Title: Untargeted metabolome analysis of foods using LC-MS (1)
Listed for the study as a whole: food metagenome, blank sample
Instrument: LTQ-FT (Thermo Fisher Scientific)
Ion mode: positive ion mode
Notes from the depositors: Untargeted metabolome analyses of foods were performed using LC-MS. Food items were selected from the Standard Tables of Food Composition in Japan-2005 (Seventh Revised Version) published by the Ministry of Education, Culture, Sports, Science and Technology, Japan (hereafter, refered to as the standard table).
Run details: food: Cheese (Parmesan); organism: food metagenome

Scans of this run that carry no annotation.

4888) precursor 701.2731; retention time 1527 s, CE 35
248.906[453]
429.468[612]
458.494[229]
473.344[201]
475.424[668]
476.338[999]
497.437[155]
498.403[665]
536.891[197]
555.263[153]
572.503[251]
585.275[153]
613.616[172]
684.721[138]

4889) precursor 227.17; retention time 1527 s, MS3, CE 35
115.942[229]
181.057[134]
209.069[999]

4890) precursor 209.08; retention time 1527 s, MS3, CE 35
181.093[999]

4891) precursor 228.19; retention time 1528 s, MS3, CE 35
115.940[57]
117.149[86]
182.142[149]
210.122[999]

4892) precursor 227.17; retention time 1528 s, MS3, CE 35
116.047[252]
181.054[117]
209.166[999]

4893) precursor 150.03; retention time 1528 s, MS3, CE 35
104.029[270]
133.001[999]

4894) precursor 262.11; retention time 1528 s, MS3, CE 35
103.826[577]
129.971[999]
233.787[830]

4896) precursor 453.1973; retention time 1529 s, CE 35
181.009[34]
209.140[66]
227.040[999]

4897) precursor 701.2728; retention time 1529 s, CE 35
474.520[304]
475.212[522]
519.281[999]
569.202[912]

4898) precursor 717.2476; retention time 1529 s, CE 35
486.162[245]
491.127[452]
508.063[109]
509.146[599]
522.951[217]
540.347[287]
552.120[153]
561.904[139]
568.441[435]
577.081[999]
588.636[347]
590.624[103]
597.390[788]
606.328[132]
615.469[92]
652.529[251]
673.769[219]
695.578[85]
700.664[454]

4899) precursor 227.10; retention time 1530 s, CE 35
115.993[197]
181.017[137]
209.096[999]

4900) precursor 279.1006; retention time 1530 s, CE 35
104.019[39]
132.920[128]
149.953[999]
167.119[35]
216.207[32]
261.164[114]
262.072[164]

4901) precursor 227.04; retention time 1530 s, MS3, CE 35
116.030[209]
181.122[227]
209.127[999]

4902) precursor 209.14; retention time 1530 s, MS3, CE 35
181.118[999]

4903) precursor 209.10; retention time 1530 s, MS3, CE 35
181.102[999]

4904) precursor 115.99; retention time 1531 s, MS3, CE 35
69.865[999]

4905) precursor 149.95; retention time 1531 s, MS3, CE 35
103.993[233]
132.919[999]

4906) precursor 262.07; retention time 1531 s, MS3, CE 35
103.832[189]
120.935[502]
129.955[999]

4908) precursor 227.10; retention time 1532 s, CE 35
115.957[219]
181.032[132]
209.044[999]

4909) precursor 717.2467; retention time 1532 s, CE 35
205.003[205]
222.153[173]
265.109[536]
371.205[415]
486.482[99]
491.101[725]
559.860[480]
568.169[999]
576.784[353]
604.764[321]
606.390[298]
650.535[94]
659.197[238]
672.352[176]
681.263[101]

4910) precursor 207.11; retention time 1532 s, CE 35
145.120[626]
150.936[899]
153.006[89]
178.826[999]
188.911[193]

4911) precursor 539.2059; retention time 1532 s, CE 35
210.097[22]
312.036[25]
313.169[55]
318.031[999]
335.949[23]
503.495[20]
521.065[707]

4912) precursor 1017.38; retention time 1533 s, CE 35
852.239[351]
999.483[999]

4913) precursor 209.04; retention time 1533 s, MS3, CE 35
181.091[999]

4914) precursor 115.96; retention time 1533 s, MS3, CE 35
69.972[999]

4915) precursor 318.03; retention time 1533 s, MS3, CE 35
125.732[232]
138.014[91]
167.889[401]
210.098[409]
228.105[999]

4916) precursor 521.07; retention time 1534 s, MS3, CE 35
167.944[36]
228.143[284]
317.996[999]
318.614[24]
335.976[39]
477.360[42]
486.454[101]
504.315[85]

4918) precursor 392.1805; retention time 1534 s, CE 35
120.035[87]
166.068[623]
208.992[27]
227.151[999]

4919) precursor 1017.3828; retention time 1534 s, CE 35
724.278[999]
852.200[588]
854.803[379]
999.126[640]

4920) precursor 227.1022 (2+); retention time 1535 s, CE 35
116.002[208]
181.056[137]
209.041[999]

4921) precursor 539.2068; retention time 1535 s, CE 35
167.999[24]
318.171[836]
335.863[45]
374.172[32]
425.286[22]
431.122[24]
521.096[999]

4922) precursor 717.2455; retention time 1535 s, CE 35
473.459[117]
490.750[215]
517.365[227]
548.266[92]
552.141[50]
576.934[999]
588.390[344]
603.200[47]
606.339[879]
616.946[159]
640.180[70]
680.887[100]
693.098[198]
698.594[43]
699.311[130]
701.248[53]

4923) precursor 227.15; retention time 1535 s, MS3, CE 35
116.031[233]
180.965[140]
209.038[999]

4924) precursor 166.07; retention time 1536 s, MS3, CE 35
119.999[999]
148.967[75]

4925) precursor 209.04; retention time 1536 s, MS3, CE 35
181.031[999]

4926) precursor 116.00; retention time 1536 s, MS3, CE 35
69.945[999]

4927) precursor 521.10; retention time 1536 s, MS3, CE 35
168.002[68]
228.235[37]
246.024[33]
318.123[999]
336.178[114]
502.139[33]

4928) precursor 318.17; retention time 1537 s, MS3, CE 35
107.951[67]
125.890[152]
137.961[231]
167.903[999]
168.522[37]
209.918[96]
228.004[546]
258.073[23]

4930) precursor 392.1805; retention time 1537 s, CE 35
120.020[63]
166.022[470]
209.145[30]
227.064[999]

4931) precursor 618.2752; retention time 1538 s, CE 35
198.070[74]
288.012[90]
341.278[49]
441.309[57]
453.121[999]
551.195[179]

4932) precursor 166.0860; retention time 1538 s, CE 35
119.965[999]
148.973[85]

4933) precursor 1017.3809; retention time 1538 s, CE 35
496.835[124]
521.233[779]
776.594[247]
999.073[999]

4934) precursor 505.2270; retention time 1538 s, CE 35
279.133[999]

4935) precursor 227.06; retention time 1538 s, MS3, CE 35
116.013[173]
181.060[132]
209.060[999]

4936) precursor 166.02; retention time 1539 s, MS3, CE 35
120.038[999]
148.954[115]

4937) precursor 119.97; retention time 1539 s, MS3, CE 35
78.978[45]
90.920[74]
92.948[999]
102.964[179]

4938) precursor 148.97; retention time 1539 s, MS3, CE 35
130.975[999]

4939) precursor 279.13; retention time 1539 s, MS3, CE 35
92.653[292]
103.967[80]
133.251[80]
149.824[462]
182.056[999]
233.125[248]
261.047[527]

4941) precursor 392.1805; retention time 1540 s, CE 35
120.045[61]
166.041[598]
227.051[999]

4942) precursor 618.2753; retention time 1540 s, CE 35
227.116[130]
259.198[196]
340.143[150]
352.738[180]
354.107[167]
391.182[321]
392.262[265]
434.653[220]
452.372[131]
453.115[999]
456.021[257]
470.276[162]
474.322[225]
485.535[251]
494.603[122]
503.377[152]
527.945[438]
535.286[360]
551.099[148]
599.646[295]
600.438[142]
602.190[130]

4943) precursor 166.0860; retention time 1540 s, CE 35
119.965[999]
148.965[88]

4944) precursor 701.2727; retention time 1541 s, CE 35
379.295[146]
431.007[142]
475.255[999]

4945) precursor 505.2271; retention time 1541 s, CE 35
279.217[999]
357.233[21]
496.779[66]

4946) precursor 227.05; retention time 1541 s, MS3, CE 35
115.996[272]
181.026[176]
209.065[999]

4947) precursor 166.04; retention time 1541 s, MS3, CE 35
120.033[999]
147.801[24]
148.959[89]

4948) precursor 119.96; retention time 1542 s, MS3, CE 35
74.999[51]
90.857[116]
92.977[999]
94.065[88]
102.897[540]

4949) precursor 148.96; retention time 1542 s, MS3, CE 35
106.977[28]
130.948[999]

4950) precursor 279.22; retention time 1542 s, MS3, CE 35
78.198[82]
150.351[95]
181.988[999]
233.017[352]
243.041[95]

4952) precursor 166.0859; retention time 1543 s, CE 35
119.964[999]
148.894[88]

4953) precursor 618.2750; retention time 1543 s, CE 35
227.273[43]
240.239[37]
241.030[41]
259.244[23]
344.129[23]
362.975[83]
370.997[99]
389.183[29]
390.175[24]
392.295[129]
425.451[92]
434.520[37]
450.502[35]
452.983[999]
470.449[427]
471.300[21]
488.785[47]
504.704[45]
526.320[21]
600.456[77]

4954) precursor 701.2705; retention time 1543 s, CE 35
209.867[84]
249.081[164]
267.285[51]
448.351[36]
475.141[999]
518.422[67]
536.027[311]
618.719[75]
630.541[79]

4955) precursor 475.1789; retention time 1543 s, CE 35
249.063[999]

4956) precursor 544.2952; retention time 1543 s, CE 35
318.259[999]
373.241[42]
374.417[22]
